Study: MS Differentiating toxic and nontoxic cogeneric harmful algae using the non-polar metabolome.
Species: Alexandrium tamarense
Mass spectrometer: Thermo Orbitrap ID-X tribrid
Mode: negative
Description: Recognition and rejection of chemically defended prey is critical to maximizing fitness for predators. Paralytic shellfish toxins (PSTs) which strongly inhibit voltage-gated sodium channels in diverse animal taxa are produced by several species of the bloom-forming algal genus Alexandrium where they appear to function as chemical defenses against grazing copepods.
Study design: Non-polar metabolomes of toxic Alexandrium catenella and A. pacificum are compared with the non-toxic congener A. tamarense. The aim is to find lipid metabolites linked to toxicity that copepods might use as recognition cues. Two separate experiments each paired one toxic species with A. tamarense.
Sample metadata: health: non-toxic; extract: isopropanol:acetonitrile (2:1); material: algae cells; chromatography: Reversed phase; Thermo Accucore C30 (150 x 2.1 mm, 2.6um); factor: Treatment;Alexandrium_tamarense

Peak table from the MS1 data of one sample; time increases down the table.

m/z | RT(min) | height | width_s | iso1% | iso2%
781.476 | 2.39 | 1.8e5 | 2 | - | -
856.579 | 2.39 | 1.8e5 | 5 | 52 | -
159.979 | 2.39 | 1.4e5 | 7 | - | -
743.403 | 2.39 | 1.1e5 | 4 | - | -
870.523 | 2.39 | 1.1e5 | 8 | - | -
975.546 | 2.39 | 8.9e4 | 3 | - | -
969.504 | 2.40 | 4.4e5 | 4 | 67 | -
457.333 | 2.40 | 3.9e5 | 3 | 46 | -
831.457 | 2.40 | 3.6e5 | 3 | 53 | -
807.451 | 2.40 | 3.4e5 | 3 | 74 | -
380.280 | 2.40 | 3.3e5 | 3 | - | -
951.494 | 2.40 | 2.9e5 | 3 | 71 | -
997.810 | 2.40 | 2.6e5 | 3 | 90 | -
707.420 | 2.40 | 2.5e5 | 4 | 33 | -
430.195 | 2.40 | 2.5e5 | 4 | 34 | -
451.380 | 2.40 | 2.5e5 | 3 | 45 | -
299.259 | 2.40 | 2.5e5 | 3 | - | -
509.362 | 2.40 | 2.4e5 | 2 | - | -
687.393 | 2.40 | 2.4e5 | 4 | 57 | -
781.428 | 2.40 | 2.3e5 | 3 | - | -
431.332 | 2.40 | 2.1e5 | 4 | - | -
455.302 | 2.40 | 2.0e5 | 3 | - | -
481.300 | 2.40 | 1.9e5 | 3 | - | -
847.488 | 2.40 | 1.8e5 | 3 | 65 | -
862.423 | 2.40 | 1.8e5 | 8 | - | -
753.458 | 2.40 | 1.7e5 | 12 | - | -
851.564 | 2.40 | 1.6e5 | 3 | - | -
325.184 | 2.40 | 1.6e5 | 3 | - | -
851.462 | 2.40 | 1.6e5 | 4 | - | -
553.389 | 2.40 | 1.5e5 | 3 | - | -
641.440 | 2.40 | 1.5e5 | 2 | - | -
561.250 | 2.40 | 1.5e5 | 4 | - | -
475.344 | 2.40 | 1.4e5 | 4 | - | -
423.291 | 2.40 | 1.4e5 | 2 | - | -
783.427 | 2.40 | 1.4e5 | 4 | - | -
702.462 | 2.40 | 1.3e5 | 4 | - | -
714.443 | 2.40 | 1.3e5 | 6 | - | -
866.509 | 2.40 | 1.3e5 | 4 | - | -
861.500 | 2.40 | 1.2e5 | 9 | - | -
735.520 | 2.40 | 1.2e5 | 3 | - | -
618.377 | 2.40 | 1.1e5 | 3 | - | -
653.427 | 2.40 | 1.1e5 | 12 | - | -
930.518 | 2.40 | 1.0e5 | 4 | - | -
391.252 | 2.40 | 1.0e5 | 2 | - | -
411.348 | 2.40 | 8.8e4 | 5 | - | -
524.360 | 2.40 | 8.4e4 | 8 | - | -
869.575 | 2.41 | 4.1e5 | 3 | 39 | -
297.244 | 2.41 | 4.1e5 | 3 | - | -
877.499 | 2.41 | 3.9e5 | 3 | 57 | -
787.427 | 2.41 | 3.8e5 | 3 | 26 | 33
889.499 | 2.41 | 3.5e5 | 9 | 46 | -
685.435 | 2.41 | 3.0e5 | 4 | 48 | -
785.426 | 2.41 | 2.9e5 | 3 | - | -
313.275 | 2.41 | 2.8e5 | 3 | - | -
786.428 | 2.41 | 2.8e5 | 4 | - | -
833.506 | 2.41 | 2.8e5 | 6 | - | -
173.436 | 2.41 | 2.6e5 | 7 | - | -
413.247 | 2.41 | 2.6e5 | 3 | - | -
453.395 | 2.41 | 2.3e5 | 4 | - | -
716.478 | 2.41 | 2.2e5 | 3 | - | -
585.364 | 2.41 | 2.0e5 | 3 | - | -
285.244 | 2.41 | 2.0e5 | 3 | - | -
835.452 | 2.41 | 1.9e5 | 2 | - | -
849.501 | 2.41 | 1.9e5 | 7 | - | -
979.568 | 2.41 | 1.8e5 | 7 | 69 | -
455.411 | 2.41 | 1.7e5 | 4 | - | -
427.201 | 2.41 | 1.7e5 | 4 | - | -
255.233 | 2.41 | 1.5e5 | 3 | - | -
329.248 | 2.41 | 1.5e5 | 2 | - | -
499.365 | 2.41 | 1.5e5 | 5 | - | -
928.556 | 2.41 | 1.5e5 | 12 | - | -
444.334 | 2.41 | 1.3e5 | 3 | - | -
777.447 | 2.41 | 1.3e5 | 7 | - | -
941.561 | 2.41 | 1.2e5 | 6 | - | -
831.503 | 2.41 | 1.2e5 | 3 | - | -
597.413 | 2.41 | 1.2e5 | 5 | - | -
709.384 | 2.41 | 1.2e5 | 4 | - | -
401.291 | 2.41 | 1.1e5 | 3 | - | -
911.549 | 2.41 | 1.1e5 | 9 | - | -
1053.520 | 2.41 | 1.0e5 | 11 | - | -
910.538 | 2.41 | 1.0e5 | 9 | - | -
858.523 | 2.41 | 9.9e4 | 2 | - | -
369.301 | 2.41 | 9.7e4 | 4 | - | -
775.477 | 2.41 | 9.6e4 | 3 | - | -
735.432 | 2.41 | 9.1e4 | 3 | - | -
1851.053 | 2.41 | 8.9e4 | 11 | - | -
623.506 | 2.41 | 8.8e4 | 4 | - | -
483.334 | 2.41 | 7.8e4 | 4 | - | -
784.427 | 2.42 | 3.2e5 | 3 | - | -
473.307 | 2.42 | 3.0e5 | 4 | - | -
908.575 | 2.42 | 2.6e5 | 9 | - | -
595.361 | 2.42 | 2.5e5 | 3 | - | -
481.333 | 2.42 | 2.4e5 | 4 | - | -
293.176 | 2.42 | 2.2e5 | 6 | - | -
992.611 | 2.42 | 1.9e5 | 6 | 58 | -
698.467 | 2.42 | 1.8e5 | 3 | - | -
803.426 | 2.42 | 1.5e5 | 4 | - | -
805.489 | 2.42 | 1.4e5 | 4 | - | -
870.559 | 2.42 | 1.3e5 | 6 | - | -
1005.544 | 2.42 | 1.1e5 | 6 | 81 | -
645.437 | 2.42 | 1.1e5 | 2 | - | -
397.369 | 2.42 | 1.1e5 | 3 | - | -
609.400 | 2.42 | 1.0e5 | 3 | - | -
866.436 | 2.42 | 1.0e5 | 6 | - | -
395.353 | 2.42 | 9.7e4 | 2 | - | -
777.483 | 2.42 | 8.4e4 | 3 | - | -
821.485 | 2.42 | 8.0e4 | 11 | - | -
742.430 | 2.42 | 7.9e4 | 3 | - | -
159.975 | 2.43 | 4.7e5 | 7 | - | -
552.392 | 2.43 | 4.0e5 | 2 | - | -
867.559 | 2.43 | 2.8e5 | 6 | - | -
874.517 | 2.43 | 2.4e5 | 3 | - | -
929.560 | 2.43 | 2.3e5 | 3 | - | -
748.485 | 2.43 | 2.1e5 | 3 | 65 | -
542.363 | 2.43 | 2.0e5 | 3 | - | -
160.974 | 2.43 | 1.8e5 | 4 | - | -
703.443 | 2.43 | 1.4e5 | 9 | 63 | -
826.532 | 2.43 | 1.3e5 | 6 | 64 | -
1008.606 | 2.43 | 1.3e5 | 7 | 81 | -
665.355 | 2.43 | 1.3e5 | 4 | - | -
279.233 | 2.43 | 1.3e5 | 3 | - | -
325.275 | 2.43 | 1.3e5 | 6 | - | -
863.516 | 2.43 | 1.2e5 | 5 | - | -
832.494 | 2.43 | 1.1e5 | 6 | - | -
869.505 | 2.43 | 9.3e4 | 3 | - | -
339.254 | 2.43 | 8.4e4 | 2 | - | -
665.406 | 2.44 | 3.1e5 | 6 | - | -
429.267 | 2.44 | 3.0e5 | 9 | 30 | -
590.369 | 2.44 | 2.5e5 | 3 | 58 | -
834.513 | 2.44 | 2.2e5 | 4 | 50 | -
681.389 | 2.44 | 2.0e5 | 2 | - | -
692.552 | 2.44 | 1.9e5 | 2 | - | -
1297.623 | 2.44 | 1.8e5 | 4 | 94 | -
845.461 | 2.44 | 1.8e5 | 3 | - | -
883.554 | 2.44 | 1.6e5 | 3 | 54 | -
291.008 | 2.44 | 1.5e5 | 4 | - | -
509.422 | 2.44 | 1.5e5 | 7 | - | -
473.328 | 2.44 | 1.4e5 | 2 | - | -
882.575 | 2.44 | 1.3e5 | 4 | - | -
705.458 | 2.44 | 1.2e5 | 11 | - | -
871.590 | 2.44 | 1.1e5 | 6 | - | -
868.503 | 2.44 | 9.4e4 | 4 | - | -
912.531 | 2.44 | 8.6e4 | 5 | - | -
428.270 | 2.44 | 8.6e4 | 8 | - | -
681.401 | 2.45 | 4.3e5 | 4 | 41 | -
655.159 | 2.45 | 2.0e5 | 3 | - | -
803.474 | 2.45 | 1.9e5 | 9 | 50 | -
947.502 | 2.45 | 1.7e5 | 5 | 51 | -
618.364 | 2.45 | 1.5e5 | 2 | - | -
313.079 | 2.45 | 1.3e5 | 2 | - | -
756.479 | 2.45 | 1.0e5 | 4 | - | -
419.032 | 2.45 | 9.5e4 | 25 | - | -
1073.544 | 2.46 | 4.9e5 | 3 | 64 | 27
438.267 | 2.46 | 2.5e5 | 3 | - | -
883.590 | 2.46 | 2.2e5 | 6 | 50 | -
862.569 | 2.46 | 1.5e5 | 6 | 45 | -
868.562 | 2.46 | 1.4e5 | 6 | - | -
604.349 | 2.46 | 1.3e5 | 2 | - | -
976.556 | 2.46 | 1.2e5 | 4 | - | -
402.271 | 2.46 | 9.6e4 | 4 | - | -
449.270 | 2.46 | 9.4e4 | 2 | - | -
755.404 | 2.46 | 8.7e4 | 12 | - | -
273.017 | 2.46 | 7.7e4 | 12 | - | -
710.425 | 2.47 | 2.1e5 | 3 | - | -
831.491 | 2.47 | 1.9e5 | 4 | - | -
666.409 | 2.47 | 1.5e5 | 6 | - | -
865.543 | 2.47 | 1.3e5 | 5 | - | -
868.522 | 2.47 | 1.2e5 | 3 | - | -
192.989 | 2.47 | 1.2e5 | 9 | - | -
455.014 | 2.47 | 1.1e5 | 9 | - | -
391.001 | 2.47 | 1.0e5 | 20 | - | -
387.026 | 2.47 | 1.0e5 | 9 | - | -
935.502 | 2.47 | 9.3e4 | 3 | - | -
889.452 | 2.47 | 8.9e4 | 7 | - | -
871.556 | 2.47 | 8.9e4 | 4 | - | -
368.999 | 2.47 | 8.5e4 | 11 | - | -
731.413 | 2.47 | 8.3e4 | 6 | - | -
893.583 | 2.47 | 1.9e5 | 18 | 42 | 23
910.569 | 2.47 | 1.9e5 | 3 | 68 | -
709.407 | 2.47 | 1.4e5 | 3 | 65 | -
441.203 | 2.47 | 1.2e5 | 4 | - | -
433.012 | 2.47 | 1.0e5 | 8 | - | -
519.027 | 2.47 | 9.7e4 | 6 | - | -
613.395 | 2.47 | 9.2e4 | 6 | - | -
1027.554 | 2.47 | 9.2e4 | 3 | 83 | -
254.987 | 2.47 | 8.4e4 | 7 | - | -
305.023 | 2.47 | 8.2e4 | 12 | - | -
619.020 | 2.47 | 8.2e4 | 8 | - | -
241.011 | 2.47 | 8.0e4 | 13 | - | -
595.421 | 2.48 | 3.9e5 | 4 | 52 | -
913.601 | 2.48 | 2.9e5 | 5 | 57 | -
755.471 | 2.48 | 1.9e5 | 4 | - | -
405.268 | 2.48 | 1.8e5 | 3 | - | -
903.526 | 2.48 | 1.7e5 | 2 | - | -
1135.570 | 2.48 | 1.2e5 | 3 | - | -
929.541 | 2.48 | 1.1e5 | 6 | - | -
872.554 | 2.48 | 9.6e4 | 7 | - | -
804.527 | 2.48 | 9.6e4 | 3 | - | -
469.030 | 2.48 | 9.5e4 | 12 | - | -
1861.096 | 2.48 | 8.4e4 | 6 | 51 | -
778.496 | 2.48 | 7.8e4 | 4 | - | -
930.574 | 2.49 | 4.0e5 | 4 | 60 | -
683.416 | 2.49 | 2.6e5 | 7 | - | -
952.545 | 2.49 | 1.6e5 | 4 | 136 | -
1299.639 | 2.49 | 1.6e5 | 4 | 82 | -
485.349 | 2.49 | 1.3e5 | 8 | - | -
631.396 | 2.49 | 9.1e4 | 4 | - | -
845.472 | 2.50 | 4.7e5 | 4 | 48 | -
830.543 | 2.50 | 4.3e5 | 4 | 49 | -
742.444 | 2.50 | 1.7e5 | 4 | 60 | -
548.361 | 2.50 | 1.6e5 | 4 | - | -
358.994 | 2.50 | 9.6e4 | 6 | - | -
403.264 | 2.51 | 3.1e5 | 4 | 42 | -
657.375 | 2.51 | 2.6e5 | 4 | 42 | -
912.562 | 2.51 | 2.5e5 | 6 | - | -
659.391 | 2.51 | 1.9e5 | 7 | 50 | -
796.501 | 2.51 | 1.5e5 | 3 | - | -
683.391 | 2.51 | 1.1e5 | 6 | - | -
872.575 | 2.51 | 9.7e4 | 6 | 58 | -
513.381 | 2.51 | 8.3e4 | 4 | - | -
962.637 | 2.52 | 4.7e5 | 3 | 60 | 22
897.570 | 2.52 | 2.7e5 | 8 | 51 | -
781.421 | 2.52 | 2.4e5 | 3 | 34 | -
667.421 | 2.52 | 2.4e5 | 7 | 53 | -
744.454 | 2.52 | 1.5e5 | 3 | 66 | -
311.259 | 2.52 | 1.4e5 | 5 | - | -
684.420 | 2.52 | 1.3e5 | 6 | - | -
586.312 | 2.52 | 1.1e5 | 3 | - | -
979.569 | 2.52 | 1.1e5 | 6 | 53 | -
1860.091 | 2.52 | 1.1e5 | 6 | - | -
930.044 | 2.52 | 9.2e4 | 6 | - | -
579.026 | 2.52 | 7.8e4 | 11 | - | -
711.386 | 2.52 | 7.8e4 | 6 | - | -
451.039 | 2.52 | 7.7e4 | 11 | - | -
327.290 | 2.53 | 3.8e5 | 4 | 30 | -
898.605 | 2.53 | 3.1e5 | 3 | 61 | -
481.427 | 2.53 | 1.5e5 | 5 | 49 | -
323.013 | 2.53 | 1.1e5 | 9 | - | -
1019.590 | 2.53 | 1.1e5 | 6 | 76 | -
276.992 | 2.53 | 9.7e4 | 11 | - | -
518.327 | 2.53 | 8.9e4 | 3 | - | -
772.454 | 2.54 | 4.7e5 | 4 | 49 | -
1029.569 | 2.54 | 4.0e5 | 4 | 63 | 32
772.501 | 2.54 | 3.6e5 | 3 | 44 | -
1137.586 | 2.54 | 3.6e5 | 4 | 83 | 28
951.553 | 2.54 | 3.0e5 | 3 | 53 | 81
527.339 | 2.54 | 2.0e5 | 4 | 34 | -
517.310 | 2.54 | 1.5e5 | 3 | - | -
834.565 | 2.54 | 1.4e5 | 6 | - | -
355.019 | 2.54 | 1.2e5 | 37 | - | -
1078.560 | 2.54 | 1.1e5 | 3 | - | -
488.266 | 2.54 | 1.1e5 | 4 | - | -
819.490 | 2.54 | 1.0e5 | 7 | - | -
815.508 | 2.54 | 9.6e4 | 4 | - | -
641.315 | 2.54 | 9.4e4 | 3 | - | -
1075.559 | 2.55 | 4.2e5 | 4 | 70 | 21
876.585 | 2.55 | 4.0e5 | 8 | - | -
917.542 | 2.55 | 2.5e5 | 3 | 74 | -
299.099 | 2.55 | 2.3e5 | 12 | - | -
874.569 | 2.55 | 1.9e5 | 3 | 71 | -
961.582 | 2.55 | 1.8e5 | 4 | 74 | -
655.442 | 2.55 | 1.7e5 | 3 | - | -
683.474 | 2.55 | 1.3e5 | 7 | - | -
487.020 | 2.55 | 1.1e5 | 24 | - | -
641.107 | 2.55 | 9.6e4 | 3 | - | -
505.011 | 2.55 | 9.0e4 | 11 | - | -
878.601 | 2.55 | 8.5e4 | 3 | - | -
961.518 | 2.56 | 3.9e5 | 4 | 46 | -
681.458 | 2.56 | 1.9e5 | 7 | - | -
345.104 | 2.56 | 1.2e5 | 12 | - | -
521.328 | 2.56 | 1.2e5 | 4 | - | -
803.495 | 2.56 | 1.2e5 | 5 | 47 | 108
1207.644 | 2.56 | 1.1e5 | 3 | 84 | -
671.391 | 2.56 | 1.0e5 | 4 | - | -
669.376 | 2.56 | 9.3e4 | 9 | - | -
327.254 | 2.56 | 8.1e4 | 3 | - | -
499.365 | 2.57 | 3.7e5 | 4 | 32 | -
613.385 | 2.57 | 2.0e5 | 3 | - | -
685.432 | 2.57 | 1.8e5 | 4 | 43 | -
727.418 | 2.57 | 1.6e5 | 6 | 48 | -
903.657 | 2.57 | 1.4e5 | 3 | 51 | -
629.380 | 2.57 | 9.7e4 | 6 | - | -
805.478 | 2.57 | 8.9e4 | 3 | - | -
898.554 | 2.57 | 8.4e4 | 5 | - | -
508.365 | 2.58 | 3.2e5 | 7 | 26 | -
1623.925 | 2.58 | 2.1e5 | 3 | 97 | 65
684.451 | 2.58 | 1.9e5 | 4 | 55 | -
737.464 | 2.58 | 1.3e5 | 7 | - | -
1033.575 | 2.58 | 1.3e5 | 12 | 84 | -
653.381 | 2.58 | 1.1e5 | 8 | - | -
650.463 | 2.58 | 1.1e5 | 3 | - | -
881.575 | 2.58 | 1.1e5 | 11 | - | -
729.459 | 2.58 | 9.0e4 | 3 | - | -
709.432 | 2.58 | 8.3e4 | 5 | - | -
1087.495 | 2.59 | 4.4e5 | 4 | 89 | -
990.507 | 2.59 | 2.8e5 | 2 | 41 | -
484.365 | 2.59 | 1.9e5 | 3 | - | -
912.589 | 2.59 | 1.8e5 | 7 | - | -
669.437 | 2.59 | 1.3e5 | 4 | 60 | -
1712.960 | 2.59 | 1.1e5 | 2 | 63 | -
775.456 | 2.59 | 1.0e5 | 10 | 67 | -
738.467 | 2.59 | 1.0e5 | 7 | - | -
231.932 | 2.59 | 9.8e4 | 3 | - | -
679.443 | 2.59 | 9.7e4 | 7 | - | -
682.462 | 2.59 | 9.3e4 | 7 | - | -
919.547 | 2.59 | 8.6e4 | 8 | - | -
1856.032 | 2.59 | 4.2e5 | 3 | 85 | 74
977.599 | 2.59 | 3.7e5 | 3 | 54 | 29
927.512 | 2.59 | 3.1e5 | 4 | 79 | -
1685.941 | 2.59 | 2.8e5 | 3 | 118 | 75
655.421 | 2.59 | 2.6e5 | 3 | 45 | -
641.380 | 2.59 | 1.3e5 | 10 | 46 | -
868.507 | 2.59 | 1.0e5 | 3 | - | -
675.424 | 2.59 | 1.0e5 | 4 | - | -
639.447 | 2.59 | 1.0e5 | 3 | - | -
771.425 | 2.59 | 9.3e4 | 13 | - | -
773.441 | 2.59 | 8.5e4 | 4 | - | -
810.516 | 2.60 | 3.2e5 | 3 | 53 | -
759.394 | 2.60 | 2.3e5 | 5 | 56 | -
831.491 | 2.60 | 1.9e5 | 4 | 52 | -
895.553 | 2.60 | 1.8e5 | 3 | - | -
785.506 | 2.60 | 1.6e5 | 3 | - | -
999.513 | 2.60 | 1.3e5 | 3 | - | -
1665.958 | 2.60 | 1.3e5 | 23 | - | -
896.590 | 2.60 | 1.2e5 | 3 | - | -
767.511 | 2.60 | 1.1e5 | 4 | 56 | -
882.559 | 2.60 | 9.1e4 | 4 | - | -
853.543 | 2.60 | 8.3e4 | 5 | - | -
1045.587 | 2.60 | 8.3e4 | 3 | - | -
890.601 | 2.60 | 8.2e4 | 3 | - | -
749.485 | 2.60 | 8.1e4 | 2 | - | -
693.437 | 2.60 | 8.0e4 | 4 | - | -
601.029 | 2.60 | 7.8e4 | 12 | - | -
767.451 | 2.61 | 4.8e5 | 4 | 44 | -
758.401 | 2.61 | 3.3e5 | 5 | 19 | 39
475.328 | 2.61 | 3.1e5 | 3 | 29 | -
1162.920 | 2.61 | 2.8e5 | 6 | - | -
655.396 | 2.61 | 2.1e5 | 7 | - | -
423.384 | 2.61 | 2.0e5 | 3 | - | -
619.345 | 2.61 | 1.9e5 | 2 | - | -
477.344 | 2.61 | 1.8e5 | 2 | - | -
896.557 | 2.61 | 1.8e5 | 3 | - | -
785.448 | 2.61 | 1.6e5 | 5 | 51 | -
1565.964 | 2.61 | 1.4e5 | 17 | - | -
373.010 | 2.61 | 1.3e5 | 3 | - | -
573.355 | 2.61 | 1.3e5 | 2 | - | -
204.989 | 2.61 | 9.9e4 | 3 | - | -
424.388 | 2.61 | 9.7e4 | 3 | - | -
812.553 | 2.61 | 9.6e4 | 2 | - | -
375.315 | 2.62 | 3.6e5 | 3 | - | -
683.427 | 2.62 | 1.4e5 | 3 | - | -
377.312 | 2.62 | 1.4e5 | 2 | - | -
453.331 | 2.62 | 1.3e5 | 2 | - | -
499.322 | 2.62 | 1.2e5 | 2 | - | -
495.443 | 2.62 | 8.0e4 | 4 | - | -
355.158 | 2.63 | 3.9e5 | 2 | - | -
853.580 | 2.63 | 3.8e5 | 4 | - | -
729.178 | 2.63 | 2.1e5 | 3 | 56 | -
750.409 | 2.63 | 1.8e5 | 2 | - | -
886.554 | 2.63 | 1.3e5 | 4 | - | -
664.479 | 2.64 | 4.1e5 | 3 | 51 | -
911.585 | 2.64 | 2.6e5 | 7 | - | -
773.449 | 2.64 | 2.0e5 | 3 | 44 | -
879.560 | 2.64 | 8.3e4 | 2 | - | -
992.522 | 2.65 | 3.6e5 | 6 | - | -
755.474 | 2.65 | 2.0e5 | 6 | - | -
721.420 | 2.66 | 2.6e5 | 5 | 61 | -
1185.768 | 2.66 | 2.1e5 | 3 | - | -
899.586 | 2.66 | 1.6e5 | 4 | 67 | -
959.004 | 2.66 | 1.3e5 | 4 | - | -
788.486 | 2.66 | 1.3e5 | 4 | - | -
673.344 | 2.66 | 1.1e5 | 4 | - | -
992.489 | 2.66 | 1.1e5 | 4 | - | -
927.580 | 2.66 | 1.0e5 | 4 | - | -
173.435 | 2.67 | 2.8e5 | 8 | - | -
930.512 | 2.67 | 2.4e5 | 4 | 31 | -
902.549 | 2.67 | 2.1e5 | 3 | - | -
597.390 | 2.67 | 1.4e5 | 7 | - | -
825.472 | 2.67 | 1.2e5 | 5 | - | -
967.513 | 2.68 | 2.6e5 | 4 | - | -
1864.074 | 2.68 | 2.4e5 | 3 | - | -
929.511 | 2.68 | 2.2e5 | 4 | - | -
905.531 | 2.68 | 2.1e5 | 3 | - | -
984.261 | 2.68 | 1.9e5 | 5 | - | -
966.917 | 2.68 | 1.8e5 | 5 | - | -
1003.527 | 2.68 | 1.3e5 | 4 | - | -
985.278 | 2.68 | 1.2e5 | 4 | - | -
967.907 | 2.68 | 9.8e4 | 4 | - | -
585.400 | 2.68 | 9.7e4 | 3 | - | -
844.535 | 2.68 | 8.0e4 | 4 | - | -
698.485 | 2.68 | 7.9e4 | 4 | - | -
993.525 | 2.69 | 2.9e5 | 4 | 35 | -
837.548 | 2.69 | 2.0e5 | 5 | 70 | -
756.477 | 2.69 | 1.8e5 | 5 | - | -
672.488 | 2.69 | 1.6e5 | 3 | - | -
748.429 | 2.69 | 1.5e5 | 7 | 64 | -
255.233 | 2.69 | 1.3e5 | 7 | - | -
717.435 | 2.69 | 1.3e5 | 7 | - | -
762.408 | 2.69 | 8.6e4 | 3 | - | -
465.305 | 2.70 | 4.0e5 | 4 | 30 | -
